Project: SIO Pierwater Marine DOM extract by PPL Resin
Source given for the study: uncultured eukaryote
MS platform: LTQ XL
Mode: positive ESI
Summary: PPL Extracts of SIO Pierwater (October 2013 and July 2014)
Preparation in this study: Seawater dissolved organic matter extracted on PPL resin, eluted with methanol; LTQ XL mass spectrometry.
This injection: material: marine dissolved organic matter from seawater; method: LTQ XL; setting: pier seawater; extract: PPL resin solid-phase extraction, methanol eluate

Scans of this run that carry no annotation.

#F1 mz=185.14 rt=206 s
strong (>30%): 125.093 153.114 157.019 167.185
medium (5-30%): 111.092 139.173 141.143 143.018 149.102 170.182
weak (<5%): 93.087 97.120 107.091 126.109 129.111 135.143 142.062

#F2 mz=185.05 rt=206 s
strong (>30%): 143.064 153.123 157.023 170.195
medium (5-30%): 69.022 97.011 101.082 109.146 125.090 129.137 139.186 148.870 168.191 169.094
weak (<5%): 60.023 81.067 106.099 128.046

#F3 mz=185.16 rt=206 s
strong (>30%): 153.167 157.200 167.131
medium (5-30%): 125.076 129.166 135.118 139.079 149.160 170.219
weak (<5%): 97.109 107.089 109.066 141.092 176.226

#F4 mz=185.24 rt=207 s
strong (>30%): 153.131 157.169 167.082
medium (5-30%): 111.103 120.963 125.146 129.050 139.121 143.135 168.208 170.142
weak (<5%): 69.044 71.046 85.114 115.112 135.083 140.923 177.868

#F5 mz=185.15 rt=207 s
strong (>30%): 125.165 153.150 157.102 167.089
medium (5-30%): 111.103 121.106 139.048 143.088 170.116
weak (<5%): 107.105 122.884 127.108 135.119 140.096 141.146

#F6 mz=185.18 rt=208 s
strong (>30%): 153.106 157.105 167.092
medium (5-30%): 111.081 125.117 135.034 143.056 149.173 170.075
weak (<5%): 85.069 109.150 127.080 129.097 168.160

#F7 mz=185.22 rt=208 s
strong (>30%): 153.059 157.187 167.111
medium (5-30%): 107.134 111.075 125.135 129.146 135.062 139.154 143.146 149.177
weak (<5%): 99.110 110.140 121.083 123.116

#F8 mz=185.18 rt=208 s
strong (>30%): 153.057 157.156 167.073
medium (5-30%): 111.104 125.040 135.140 139.054 143.188 149.033 170.140
weak (<5%): 96.977 100.992 107.110 121.070 126.912 129.158 145.047 168.141

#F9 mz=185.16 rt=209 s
strong (>30%): 153.130 157.166 167.112
medium (5-30%): 111.121 135.062 139.155 143.042 170.206
weak (<5%): 97.107 127.127 129.093 141.115 149.134 155.098 168.173

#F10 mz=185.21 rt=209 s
strong (>30%): 153.074 157.100 167.173
medium (5-30%): 135.080 139.126 141.095 143.091 170.144
weak (<5%): 97.054 106.009 107.054 109.054 111.134 142.054 155.909 168.138 169.118 170.998

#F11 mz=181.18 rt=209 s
strong (>30%): 121.068 149.000 163.045
medium (5-30%): 107.129 123.039 125.080 135.138 137.029 139.056 153.085 164.097
weak (<5%): 92.941 109.099 111.091 145.142 166.075

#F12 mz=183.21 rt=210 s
strong (>30%): 123.011 151.042 155.184 165.054
medium (5-30%): 94.972 108.992 125.080 127.146 137.156 141.177 166.150 168.155
weak (<5%): 87.093 105.019 113.145 133.007 147.130 167.188
